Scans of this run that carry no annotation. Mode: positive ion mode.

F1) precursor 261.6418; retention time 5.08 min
182.098 ... 19%
205.107 ... 11%
214.120 ... 8%
222.111 ... 12%
223.116 ... 32%
232.122 ... 29%
240.122 ... 11%
241.131 ... 100%
250.133 ... 22%
253.140 ... 9%

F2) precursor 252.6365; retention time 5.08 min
195.132 ... 15%
211.101 ... 14%
214.112 ... 12%
215.750 ... 15%
224.116 ... 14%
232.113 ... 14%
237.095 ... 14%
241.127 ... 100%
249.128 ... 13%
250.134 ... 42%

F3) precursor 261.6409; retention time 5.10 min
133.104 ... 14%
176.078 ... 12%
205.107 ... 10%
214.110 ... 13%
223.118 ... 26%
225.089 ... 9%
231.096 ... 10%
232.126 ... 90%
241.128 ... 100%
250.134 ... 83%

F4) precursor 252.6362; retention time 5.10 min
143.094 ... 18%
167.057 ... 18%
174.054 ... 18%
176.079 ... 23%
213.098 ... 20%
214.142 ... 23%
232.126 ... 21%
241.128 ... 100%
242.137 ... 25%
250.131 ... 34%

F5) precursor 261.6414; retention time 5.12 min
173.089 ... 7%
177.092 ... 8%
182.096 ... 18%
222.115 ... 7%
223.063 ... 7%
223.118 ... 45%
232.124 ... 73%
241.126 ... 100%
250.131 ... 40%
259.136 ... 12%

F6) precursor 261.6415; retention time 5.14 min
136.056 ... 19%
171.085 ... 16%
182.099 ... 15%
214.091 ... 14%
214.112 ... 34%
219.115 ... 14%
223.120 ... 77%
232.124 ... 100%
241.131 ... 43%
250.132 ... 25%

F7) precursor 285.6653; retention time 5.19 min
159.116 ... 8%
206.116 ... 14%
215.119 ... 35%
224.126 ... 100%
233.132 ... 59%
242.135 ... 27%
260.151 ... 12%
263.150 ... 39%
272.155 ... 74%
274.157 ... 22%

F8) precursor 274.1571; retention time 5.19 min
161.138 ... 17%
215.121 ... 50%
224.126 ... 100%
233.132 ... 76%
236.135 ... 18%
242.136 ... 15%
254.148 ... 26%
260.148 ... 31%
263.154 ... 63%
272.158 ... 51%

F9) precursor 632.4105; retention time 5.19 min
355.262 ... 13%
373.271 ... 6%
411.222 ... 6%
429.231 ... 14%
430.239 ... 7%
447.242 ... 46%
448.246 ... 11%
465.253 ... 8%
614.392 ... 6%
632.411 ... 100%

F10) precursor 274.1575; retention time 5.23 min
131.976 ... 28%
215.120 ... 66%
224.124 ... 100%
233.129 ... 43%
234.131 ... 25%
242.143 ... 30%
260.146 ... 35%
263.150 ... 80%
272.109 ... 26%
272.154 ... 67%

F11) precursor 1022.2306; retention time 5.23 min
337.255 ... 13%
355.263 ... 90%
356.265 ... 30%
373.274 ... 100%
374.279 ... 28%
391.284 ... 69%
392.288 ... 22%
817.582 ... 80%
818.588 ... 48%
819.586 ... 15%

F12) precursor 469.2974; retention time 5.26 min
355.265 ... 18%
429.233 ... 23%
431.280 ... 17%
437.274 ... 42%
437.779 ... 16%
446.281 ... 100%
446.782 ... 44%
447.241 ... 72%
447.284 ... 16%
457.783 ... 16%

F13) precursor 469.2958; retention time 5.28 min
429.233 ... 17%
431.278 ... 14%
437.275 ... 41%
437.776 ... 13%
446.280 ... 100%
446.781 ... 54%
447.243 ... 46%
448.249 ... 11%
448.782 ... 11%
457.782 ... 18%

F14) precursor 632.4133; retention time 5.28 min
135.116 ... 7%
145.099 ... 8%
355.269 ... 13%
373.272 ... 10%
411.218 ... 9%
429.235 ... 11%
447.239 ... 40%
448.242 ... 16%
465.251 ... 21%
632.417 ... 100%

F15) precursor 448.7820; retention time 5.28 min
419.265 ... 24%
427.258 ... 26%
429.231 ... 30%
436.270 ... 39%
436.770 ... 28%
437.272 ... 50%
437.773 ... 36%
446.287 ... 100%
446.783 ... 48%
447.241 ... 77%

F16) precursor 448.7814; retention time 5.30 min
355.262 ... 22%
397.200 ... 18%
427.752 ... 16%
429.226 ... 24%
430.234 ... 23%
436.772 ... 19%
446.240 ... 18%
446.282 ... 100%
446.777 ... 19%
447.243 ... 72%

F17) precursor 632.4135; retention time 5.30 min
355.265 ... 20%
356.268 ... 10%
374.273 ... 8%
411.220 ... 10%
429.234 ... 14%
447.243 ... 46%
448.249 ... 21%
622.406 ... 8%
623.407 ... 9%
632.415 ... 100%

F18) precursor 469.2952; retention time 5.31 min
355.264 ... 26%
429.233 ... 23%
437.277 ... 53%
446.280 ... 100%
446.783 ... 66%
447.242 ... 72%
447.283 ... 17%
448.241 ... 19%
448.789 ... 26%
457.785 ... 22%

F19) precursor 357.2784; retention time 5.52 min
123.118 ... 15%
135.118 ... 20%
147.119 ... 15%
187.151 ... 11%
195.134 ... 11%
265.249 ... 12%
280.209 ... 11%
296.267 ... 15%
355.269 ... 11%
357.283 ... 100%

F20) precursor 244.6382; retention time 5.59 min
81.071 ... 6%
170.078 ... 11%
183.087 ... 9%
206.113 ... 12%
215.121 ... 15%
224.123 ... 68%
233.132 ... 100%
234.129 ... 7%
242.135 ... 99%
243.136 ... 6%

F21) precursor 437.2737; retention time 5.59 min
245.154 ... 13%
355.263 ... 100%
356.271 ... 31%
357.268 ... 17%
401.235 ... 18%
409.185 ... 38%
410.194 ... 13%
425.178 ... 16%
427.192 ... 28%
437.276 ... 19%

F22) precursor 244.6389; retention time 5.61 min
95.085 ... 5%
170.075 ... 5%
175.026 ... 4%
206.111 ... 4%
215.122 ... 15%
224.126 ... 52%
233.131 ... 92%
234.141 ... 4%
242.136 ... 100%
243.135 ... 4%

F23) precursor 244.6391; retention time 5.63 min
107.085 ... 5%
171.084 ... 4%
176.074 ... 4%
178.103 ... 5%
203.099 ... 8%
206.116 ... 6%
215.121 ... 22%
224.125 ... 66%
233.131 ... 67%
242.135 ... 100%

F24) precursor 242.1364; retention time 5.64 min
81.071 ... 14%
95.089 ... 7%
129.068 ... 10%
170.080 ... 20%
171.033 ... 9%
199.153 ... 7%
215.112 ... 8%
224.122 ... 57%
233.131 ... 47%
242.136 ... 100%

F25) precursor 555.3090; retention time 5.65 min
85.029 ... 16%
122.028 ... 5%
144.098 ... 6%
147.116 ... 5%
183.067 ... 7%
203.187 ... 7%
274.116 ... 5%
333.203 ... 10%
378.266 ... 7%
555.306 ... 100%

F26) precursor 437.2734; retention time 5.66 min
254.204 ... 12%
259.162 ... 12%
355.264 ... 100%
356.275 ... 25%
373.275 ... 31%
391.227 ... 14%
401.248 ... 19%
409.196 ... 16%
427.185 ... 14%
428.782 ... 12%

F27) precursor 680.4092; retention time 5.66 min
355.264 ... 100%
356.269 ... 15%
373.271 ... 24%
419.267 ... 15%
447.238 ... 13%
465.247 ... 47%
623.433 ... 19%
632.413 ... 95%
632.914 ... 78%
633.420 ... 20%

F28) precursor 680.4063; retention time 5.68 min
355.266 ... 83%
356.271 ... 14%
373.277 ... 19%
447.241 ... 29%
449.250 ... 13%
465.253 ... 32%
632.411 ... 100%
632.915 ... 48%
633.419 ... 34%
646.357 ... 10%

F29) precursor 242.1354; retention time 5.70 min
91.058 ... 6%
105.073 ... 7%
162.068 ... 6%
186.142 ... 9%
196.095 ... 8%
211.116 ... 13%
224.130 ... 24%
233.133 ... 20%
240.115 ... 8%
242.136 ... 100%

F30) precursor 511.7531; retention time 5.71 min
201.006 ... 6%
237.030 ... 7%
279.040 ... 9%
335.023 ... 7%
481.085 ... 14%
491.247 ... 13%
491.736 ... 6%
500.245 ... 100%
500.742 ... 33%
502.246 ... 6%

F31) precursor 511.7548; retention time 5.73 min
219.016 ... 8%
279.040 ... 15%
335.025 ... 6%
425.098 ... 6%
481.087 ... 17%
491.238 ... 13%
491.746 ... 7%
500.246 ... 100%
500.748 ... 33%
501.250 ... 15%

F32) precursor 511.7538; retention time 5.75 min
279.037 ... 13%
293.020 ... 6%
335.027 ... 9%
425.095 ... 6%
481.085 ... 22%
491.248 ... 6%
491.744 ... 5%
500.246 ... 100%
500.749 ... 50%
501.252 ... 9%

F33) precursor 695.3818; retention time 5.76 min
279.039 ... 23%
355.264 ... 100%
356.267 ... 19%
491.241 ... 16%
536.835 ... 16%
622.347 ... 17%
678.380 ... 22%
686.378 ... 16%
686.884 ... 28%
695.383 ... 54%

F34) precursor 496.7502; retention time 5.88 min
249.026 ... 6%
305.016 ... 9%
323.029 ... 6%
451.077 ... 18%
452.083 ... 6%
476.241 ... 10%
476.735 ... 8%
485.244 ... 100%
485.745 ... 46%
486.237 ... 5%

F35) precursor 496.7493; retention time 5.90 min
85.029 ... 7%
305.017 ... 9%
323.029 ... 7%
451.073 ... 13%
476.237 ... 7%
476.740 ... 6%
485.241 ... 100%
485.742 ... 46%
486.245 ... 13%
486.752 ... 6%

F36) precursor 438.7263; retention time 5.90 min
145.103 ... 26%
170.998 ... 17%
273.224 ... 17%
279.045 ... 25%
335.031 ... 46%
418.209 ... 16%
421.344 ... 26%
422.346 ... 22%
427.217 ... 100%
427.717 ... 42%

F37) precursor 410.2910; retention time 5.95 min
86.094 ... 15%
144.104 ... 32%
182.110 ... 18%
206.048 ... 16%
253.143 ... 20%
271.215 ... 30%
312.963 ... 16%
321.263 ... 16%
357.232 ... 30%
410.296 ... 100%

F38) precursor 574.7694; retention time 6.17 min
127.041 ... 10%
219.020 ... 12%
261.027 ... 16%
279.038 ... 19%
335.026 ... 9%
481.087 ... 49%
563.264 ... 100%
563.764 ... 78%
564.269 ... 20%
564.771 ... 9%

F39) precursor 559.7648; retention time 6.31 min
127.041 ... 7%
161.134 ... 7%
249.030 ... 6%
285.246 ... 11%
451.074 ... 15%
539.253 ... 13%
548.257 ... 100%
548.759 ... 45%
549.250 ... 9%
549.762 ... 7%

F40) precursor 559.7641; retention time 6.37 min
189.008 ... 5%
249.033 ... 6%
305.015 ... 6%
323.029 ... 6%
451.073 ... 12%
539.259 ... 15%
539.763 ... 7%
548.257 ... 100%
548.760 ... 50%
549.263 ... 19%

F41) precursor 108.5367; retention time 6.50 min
78.000 ... 26%
86.004 ... 30%
87.003 ... 100%
96.008 ... 64%
105.010 ... 36%

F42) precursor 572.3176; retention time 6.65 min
123.047 ... 6%
158.080 ... 6%
274.074 ... 17%
299.260 ... 100%
300.263 ... 14%
314.290 ... 6%
330.072 ... 7%
405.345 ... 6%
536.278 ... 6%
572.316 ... 34%

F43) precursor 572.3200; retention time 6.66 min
191.064 ... 10%
220.036 ... 15%
274.070 ... 25%
299.258 ... 100%
300.258 ... 40%
331.076 ... 10%
518.286 ... 13%
519.288 ... 10%
570.294 ... 16%
572.319 ... 44%

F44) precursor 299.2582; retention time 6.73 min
153.036 ... 15%
175.114 ... 15%
187.124 ... 16%
257.163 ... 14%
259.165 ... 19%
268.949 ... 16%
270.763 ... 16%
277.823 ... 16%
280.267 ... 20%
299.259 ... 100%

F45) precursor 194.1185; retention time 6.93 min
125.965 ... 79%
135.035 ... 90%
137.034 ... 72%
150.108 ... 86%
170.971 ... 100%

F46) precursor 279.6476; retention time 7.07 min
86.093 ... 19%
118.925 ... 19%
124.997 ... 20%
153.036 ... 23%
154.940 ... 63%
167.045 ... 24%
180.963 ... 66%
184.075 ... 96%
213.968 ... 20%
240.096 ... 100%

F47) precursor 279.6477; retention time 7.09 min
81.071 ... 95%
125.001 ... 63%
152.985 ... 57%
172.951 ... 58%
184.077 ... 68%
211.071 ... 55%
240.104 ... 73%
246.992 ... 100%
263.115 ... 62%
264.122 ... 68%

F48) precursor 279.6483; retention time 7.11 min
118.922 ... 96%
135.118 ... 85%
162.948 ... 89%
163.094 ... 77%
172.951 ... 100%
184.071 ... 89%
190.963 ... 81%
223.136 ... 89%
245.059 ... 72%
246.988 ... 89%

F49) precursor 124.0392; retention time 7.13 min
79.051 ... 13%
84.959 ... 11%
107.064 ... 9%
124.042 ... 100%

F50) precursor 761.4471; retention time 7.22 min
135.116 ... 16%
137.133 ... 19%
145.053 ... 47%
184.076 ... 18%
205.190 ... 16%
217.195 ... 17%
321.077 ... 54%
423.363 ... 24%
441.376 ... 44%
761.447 ... 100%

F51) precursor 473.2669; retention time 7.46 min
275.842 ... 13%
299.255 ... 14%
305.160 ... 15%
313.276 ... 32%
369.252 ... 14%
387.113 ... 14%
433.233 ... 100%
434.240 ... 16%
449.196 ... 30%
467.208 ... 22%

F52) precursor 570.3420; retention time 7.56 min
122.060 ... 39%
140.073 ... 25%
158.081 ... 64%
176.093 ... 37%
184.074 ... 29%
220.042 ... 15%
276.063 ... 16%
516.304 ... 100%
517.316 ... 14%
570.341 ... 42%

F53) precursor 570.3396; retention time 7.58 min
122.060 ... 40%
123.066 ... 13%
140.069 ... 15%
158.082 ... 37%
176.091 ... 32%
220.039 ... 35%
276.063 ... 21%
516.307 ... 87%
517.306 ... 38%
570.340 ... 100%

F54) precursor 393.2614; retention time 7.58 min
93.068 ... 10%
95.085 ... 13%
122.025 ... 28%
138.137 ... 8%
249.147 ... 10%
270.150 ... 9%
273.082 ... 9%
357.694 ... 9%
377.337 ... 9%
393.258 ... 100%

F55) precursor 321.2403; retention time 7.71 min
88.041 ... 9%
109.101 ... 13%
149.140 ... 9%
163.152 ... 11%
205.193 ... 11%
216.148 ... 8%
262.249 ... 9%
279.179 ... 13%
319.226 ... 19%
321.237 ... 100%

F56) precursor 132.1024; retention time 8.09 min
86.096 ... 100%
110.025 ... 7%
113.959 ... 9%
132.104 ... 88%

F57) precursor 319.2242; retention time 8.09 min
126.032 ... 13%
136.061 ... 11%
152.012 ... 13%
180.073 ... 11%
225.061 ... 10%
244.097 ... 11%
285.296 ... 16%
308.169 ... 12%
317.208 ... 16%
319.221 ... 100%

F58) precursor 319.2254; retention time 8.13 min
126.029 ... 18%
133.086 ... 9%
203.140 ... 13%
225.089 ... 9%
256.067 ... 12%
278.100 ... 12%
303.237 ... 9%
305.052 ... 13%
311.156 ... 9%
319.223 ... 100%

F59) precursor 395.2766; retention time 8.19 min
106.052 ... 8%
264.149 ... 9%
269.121 ... 9%
273.272 ... 9%
317.692 ... 9%
334.990 ... 15%
335.722 ... 13%
363.803 ... 11%
393.319 ... 15%
395.281 ... 100%

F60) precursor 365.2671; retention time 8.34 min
124.050 ... 18%
149.030 ... 9%
149.056 ... 15%
163.938 ... 9%
337.663 ... 10%
345.270 ... 17%
363.249 ... 29%
363.295 ... 11%
363.340 ... 22%
365.266 ... 100%

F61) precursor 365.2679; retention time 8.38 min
153.106 ... 10%
257.233 ... 9%
306.069 ... 9%
312.951 ... 10%
331.697 ... 9%
338.212 ... 8%
345.296 ... 8%
363.252 ... 15%
363.336 ... 18%
365.266 ... 100%

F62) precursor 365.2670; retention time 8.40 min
97.100 ... 8%
137.058 ... 10%
208.138 ... 9%
215.985 ... 8%
257.928 ... 9%
314.097 ... 9%
337.202 ... 15%
359.192 ... 9%
363.214 ... 27%
365.265 ... 100%

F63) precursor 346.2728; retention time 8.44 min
95.015 ... 5%
203.129 ... 4%
266.280 ... 9%
284.301 ... 10%
326.272 ... 5%
326.306 ... 24%
327.314 ... 10%
344.280 ... 6%
344.315 ... 15%
346.269 ... 100%

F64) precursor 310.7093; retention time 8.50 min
240.161 ... 53%
249.174 ... 20%
290.194 ... 16%
292.263 ... 100%
296.703 ... 16%
299.202 ... 97%
299.704 ... 36%
308.209 ... 37%
308.712 ... 15%
309.141 ... 15%

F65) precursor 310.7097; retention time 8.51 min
231.159 ... 17%
240.164 ... 44%
249.168 ... 30%
292.264 ... 33%
297.201 ... 13%
299.200 ... 100%
299.706 ... 42%
308.206 ... 28%
308.703 ... 12%
309.131 ... 14%

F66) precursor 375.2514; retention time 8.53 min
120.002 ... 11%
121.107 ... 11%
171.114 ... 10%
192.890 ... 11%
255.156 ... 13%
311.052 ... 12%
344.340 ... 13%
349.962 ... 12%
357.129 ... 12%
375.250 ... 100%

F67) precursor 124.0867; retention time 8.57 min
84.953 ... 8%
115.940 ... 12%
124.087 ... 100%

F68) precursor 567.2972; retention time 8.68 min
420.230 ... 3%
449.271 ... 11%
450.267 ... 3%
479.241 ... 10%
480.253 ... 4%
493.251 ... 3%
494.260 ... 6%
508.281 ... 7%
552.278 ... 5%
567.296 ... 100%

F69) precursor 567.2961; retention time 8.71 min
116.074 ... 5%
307.106 ... 4%
333.810 ... 5%
479.245 ... 11%
493.266 ... 6%
494.263 ... 5%
508.282 ... 10%
509.286 ... 5%
552.273 ... 5%
567.296 ... 100%

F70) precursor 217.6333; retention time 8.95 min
130.997 ... 29%
140.997 ... 15%
147.083 ... 11%
149.011 ... 52%
167.023 ... 36%
176.974 ... 11%
197.117 ... 66%
206.125 ... 100%
207.135 ... 15%
215.131 ... 22%

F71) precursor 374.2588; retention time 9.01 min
81.070 ... 8%
96.088 ... 8%
112.028 ... 12%
131.003 ... 7%
149.014 ... 15%
206.124 ... 15%
215.129 ... 7%
319.194 ... 12%
337.206 ... 22%
374.258 ... 100%

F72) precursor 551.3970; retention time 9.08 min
131.004 ... 7%
197.120 ... 5%
206.128 ... 6%
243.144 ... 10%
319.198 ... 7%
337.208 ... 23%
374.259 ... 100%
374.759 ... 40%
375.262 ... 9%
551.397 ... 14%

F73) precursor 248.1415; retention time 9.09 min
117.026 ... 33%
126.032 ... 45%
130.999 ... 13%
153.006 ... 11%
166.986 ... 11%
185.999 ... 11%
197.065 ... 25%
206.128 ... 28%
208.050 ... 26%
248.141 ... 100%

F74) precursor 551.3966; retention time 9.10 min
149.014 ... 4%
197.123 ... 4%
206.128 ... 5%
243.147 ... 4%
319.195 ... 5%
337.207 ... 14%
374.260 ... 100%
374.761 ... 53%
375.265 ... 5%
551.393 ... 12%

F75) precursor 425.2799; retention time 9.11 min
117.031 ... 15%
126.031 ... 35%
149.017 ... 28%
197.121 ... 23%
208.051 ... 30%
248.142 ... 81%
337.203 ... 51%
374.261 ... 100%
374.763 ... 55%
375.260 ... 17%

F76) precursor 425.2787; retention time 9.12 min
131.000 ... 28%
206.112 ... 15%
248.143 ... 87%
319.207 ... 21%
337.196 ... 15%
338.210 ... 14%
355.207 ... 17%
374.260 ... 100%
374.759 ... 68%
423.355 ... 13%

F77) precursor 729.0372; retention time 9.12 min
149.014 ... 6%
337.206 ... 25%
374.260 ... 100%
374.760 ... 40%
375.264 ... 13%
376.261 ... 7%
377.264 ... 42%
551.400 ... 45%
551.904 ... 31%
552.407 ... 12%

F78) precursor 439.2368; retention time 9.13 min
243.109 ... 9%
313.274 ... 14%
319.193 ... 28%
337.207 ... 100%
338.211 ... 22%
355.209 ... 17%
393.227 ... 27%
418.816 ... 11%
419.340 ... 11%
439.235 ... 33%

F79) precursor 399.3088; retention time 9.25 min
119.088 ... 15%
138.100 ... 17%
225.163 ... 13%
228.134 ... 21%
338.245 ... 14%
352.324 ... 22%
356.051 ... 16%
356.231 ... 14%
389.024 ... 13%
399.311 ... 100%

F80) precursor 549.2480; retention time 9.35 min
184.075 ... 10%
405.207 ... 7%
405.354 ... 8%
419.193 ... 7%
421.235 ... 6%
447.216 ... 7%
461.198 ... 7%
493.254 ... 9%
521.263 ... 15%
549.247 ... 100%

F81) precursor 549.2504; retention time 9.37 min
142.030 ... 6%
184.074 ... 8%
405.203 ... 4%
405.357 ... 11%
433.199 ... 7%
461.192 ... 5%
493.255 ... 6%
521.253 ... 9%
531.504 ... 6%
549.252 ... 100%

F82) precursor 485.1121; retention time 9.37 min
198.997 ... 10%
299.077 ... 10%
317.172 ... 11%
465.378 ... 10%
468.256 ... 11%
482.370 ... 22%
482.407 ... 11%
482.812 ... 20%
483.387 ... 37%
485.110 ... 100%

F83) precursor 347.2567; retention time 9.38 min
130.998 ... 13%
149.130 ... 12%
231.149 ... 18%
286.002 ... 12%
295.684 ... 17%
301.097 ... 12%
324.759 ... 12%
341.153 ... 12%
343.119 ... 17%
347.258 ... 100%

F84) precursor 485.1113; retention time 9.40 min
179.968 ... 10%
225.059 ... 14%
234.120 ... 9%
307.772 ... 9%
330.977 ... 15%
366.181 ... 10%
482.398 ... 12%
482.818 ... 11%
483.314 ... 20%
485.110 ... 100%

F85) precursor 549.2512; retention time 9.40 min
146.104 ... 6%
369.179 ... 5%
405.345 ... 6%
421.234 ... 8%
433.206 ... 9%
461.195 ... 7%
493.262 ... 6%
521.264 ... 14%
534.290 ... 7%
549.252 ... 100%

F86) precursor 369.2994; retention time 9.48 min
99.048 ... 6%
150.177 ... 7%
177.014 ... 5%
292.302 ... 6%
324.962 ... 5%
344.149 ... 6%
351.275 ... 9%
366.225 ... 7%
367.300 ... 7%
369.299 ... 100%

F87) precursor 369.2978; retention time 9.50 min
119.089 ... 10%
133.102 ... 10%
151.111 ... 9%
169.973 ... 9%
231.144 ... 11%
259.242 ... 9%
341.244 ... 14%
348.271 ... 16%
360.281 ... 13%
369.296 ... 100%

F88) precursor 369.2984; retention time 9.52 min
81.073 ... 12%
149.130 ... 15%
167.033 ... 13%
247.177 ... 13%
327.227 ... 19%
344.166 ... 11%
348.750 ... 18%
350.262 ... 65%
350.776 ... 16%
369.297 ... 100%

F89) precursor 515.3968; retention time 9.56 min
112.028 ... 8%
131.003 ... 10%
331.215 ... 16%
348.259 ... 18%
348.764 ... 8%
350.258 ... 100%
350.761 ... 32%
351.261 ... 16%
387.240 ... 8%
515.395 ... 13%

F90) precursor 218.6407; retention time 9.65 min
112.991 ... 17%
131.001 ... 18%
135.093 ... 12%
137.125 ... 11%
149.013 ... 51%
167.021 ... 19%
168.128 ... 11%
192.141 ... 13%
207.131 ... 100%
216.143 ... 20%

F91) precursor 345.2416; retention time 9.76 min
83.087 ... 82%
213.197 ... 74%
271.838 ... 64%
303.130 ... 77%
305.240 ... 100%
309.285 ... 64%
312.154 ... 62%
333.679 ... 64%
337.204 ... 74%
343.186 ... 77%

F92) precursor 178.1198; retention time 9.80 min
91.051 ... 9%
119.045 ... 9%
163.085 ... 11%
178.123 ... 100%

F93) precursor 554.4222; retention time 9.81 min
223.043 ... 8%
244.152 ... 32%
339.227 ... 20%
340.222 ... 12%
376.276 ... 100%
376.776 ... 33%
377.263 ... 8%
413.233 ... 14%
552.421 ... 9%
554.425 ... 40%

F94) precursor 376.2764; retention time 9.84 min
121.065 ... 40%
223.047 ... 46%
265.250 ... 42%
289.097 ... 32%
333.175 ... 54%
337.172 ... 67%
337.205 ... 32%
339.223 ... 54%
357.293 ... 38%
376.273 ... 100%

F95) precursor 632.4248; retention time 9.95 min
137.060 ... 10%
197.055 ... 5%
198.054 ... 7%
215.998 ... 6%
216.064 ... 100%
257.008 ... 5%
475.811 ... 5%
515.371 ... 5%
629.365 ... 5%
632.427 ... 9%

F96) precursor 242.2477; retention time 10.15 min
117.068 ... 54%
190.003 ... 66%
194.060 ... 100%
223.059 ... 27%

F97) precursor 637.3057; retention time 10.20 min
147.116 ... 3%
239.051 ... 2%
337.025 ... 12%
393.087 ... 10%
525.181 ... 12%
526.190 ... 3%
581.242 ... 42%
582.246 ... 12%
583.244 ... 2%
637.305 ... 100%

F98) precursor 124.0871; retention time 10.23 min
83.061 ... 3%
124.086 ... 100%

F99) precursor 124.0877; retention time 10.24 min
84.047 ... 3%
124.087 ... 100%

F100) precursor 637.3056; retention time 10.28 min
147.116 ... 10%
239.048 ... 6%
337.022 ... 27%
337.236 ... 15%
393.087 ... 17%
525.177 ... 21%
581.244 ... 53%
582.246 ... 19%
635.486 ... 100%
637.302 ... 88%

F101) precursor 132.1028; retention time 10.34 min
86.096 ... 100%
86.120 ... 5%
115.965 ... 6%
132.105 ... 86%

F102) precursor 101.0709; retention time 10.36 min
98.009 ... 25%
101.072 ... 100%

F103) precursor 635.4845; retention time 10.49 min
184.075 ... 8%
233.014 ... 5%
337.237 ... 8%
572.390 ... 7%
573.662 ... 6%
579.353 ... 6%
632.445 ... 5%
633.361 ... 6%
633.414 ... 11%
635.486 ... 100%

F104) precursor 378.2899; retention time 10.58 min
144.055 ... 5%
197.125 ... 6%
254.165 ... 6%
285.274 ... 5%
341.240 ... 14%
341.306 ... 22%
342.316 ... 9%
359.246 ... 25%
359.324 ... 5%
378.289 ... 100%

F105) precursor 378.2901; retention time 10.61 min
123.117 ... 12%
149.014 ... 12%
223.051 ... 14%
226.032 ... 11%
341.236 ... 22%
356.777 ... 11%
359.246 ... 11%
360.249 ... 12%
376.311 ... 11%
378.291 ... 100%

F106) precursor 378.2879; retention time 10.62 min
95.087 ... 17%
124.125 ... 15%
149.012 ... 12%
223.048 ... 13%
249.263 ... 15%
267.268 ... 14%
341.243 ... 14%
342.309 ... 15%
359.252 ... 45%
378.289 ... 100%

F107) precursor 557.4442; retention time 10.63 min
223.050 ... 18%
245.160 ... 44%
323.227 ... 12%
341.237 ... 17%
378.293 ... 100%
378.792 ... 61%
379.292 ... 18%
411.358 ... 44%
415.281 ... 19%
557.440 ... 24%

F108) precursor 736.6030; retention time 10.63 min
245.161 ... 6%
341.242 ... 4%
378.289 ... 34%
378.792 ... 14%
379.284 ... 6%
381.299 ... 100%
382.300 ... 14%
557.443 ... 25%
557.947 ... 21%
558.449 ... 9%

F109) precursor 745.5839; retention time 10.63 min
341.307 ... 34%
382.304 ... 34%
387.282 ... 89%
387.779 ... 65%
388.279 ... 54%
433.250 ... 41%
566.431 ... 71%
566.929 ... 100%
567.428 ... 53%
567.934 ... 43%

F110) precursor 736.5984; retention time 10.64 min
223.051 ... 4%
245.160 ... 5%
378.291 ... 36%
378.792 ... 12%
379.288 ... 5%
381.297 ... 100%
382.302 ... 14%
557.443 ... 28%
557.948 ... 14%
558.445 ... 10%

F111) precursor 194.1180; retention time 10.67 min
97.967 ... 7%
135.044 ... 25%
136.047 ... 8%
137.036 ... 6%
172.974 ... 8%
194.120 ... 100%

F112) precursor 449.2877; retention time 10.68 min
90.977 ... 32%
122.000 ... 13%
155.016 ... 11%
166.988 ... 11%
341.344 ... 11%
381.296 ... 100%
382.302 ... 17%
428.368 ... 11%
429.179 ... 11%
447.301 ... 27%

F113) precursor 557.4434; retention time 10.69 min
145.052 ... 17%
175.147 ... 19%
245.159 ... 30%
359.246 ... 17%
378.292 ... 100%
378.790 ... 47%
379.289 ... 19%
411.359 ... 27%
554.374 ... 11%
557.441 ... 26%

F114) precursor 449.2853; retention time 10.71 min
90.976 ... 39%
125.004 ... 18%
165.055 ... 17%
177.091 ... 24%
193.112 ... 15%
282.702 ... 17%
339.320 ... 15%
381.297 ... 100%
390.127 ... 15%
449.279 ... 15%

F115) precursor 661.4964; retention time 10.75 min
176.179 ... 5%
191.104 ... 6%
337.235 ... 39%
347.260 ... 10%
440.203 ... 5%
524.503 ... 9%
551.332 ... 5%
659.352 ... 5%
659.481 ... 7%
661.503 ... 100%

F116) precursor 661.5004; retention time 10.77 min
175.149 ... 4%
309.185 ... 3%
337.178 ... 3%
337.236 ... 70%
338.236 ... 17%
347.255 ... 15%
359.246 ... 3%
658.479 ... 3%
658.517 ... 5%
661.499 ... 100%

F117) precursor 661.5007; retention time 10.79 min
337.235 ... 81%
338.241 ... 17%
347.258 ... 17%
409.354 ... 3%
482.738 ... 3%
495.264 ... 2%
524.511 ... 3%
658.470 ... 3%
659.479 ... 2%
661.504 ... 100%

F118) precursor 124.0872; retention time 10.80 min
123.092 ... 13%
124.004 ... 5%
124.039 ... 39%
124.087 ... 100%

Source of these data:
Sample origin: Mus musculus
MS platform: maXis
Sample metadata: antibiotics: none; material: feces; treatment: normal chow diet; extract: ethanol-water (9:1); time: 6 months; method: reverse phase C18, ESI positive, maXis Impact HD; strain: C57Bl/6; health: NASH, HCC
Project: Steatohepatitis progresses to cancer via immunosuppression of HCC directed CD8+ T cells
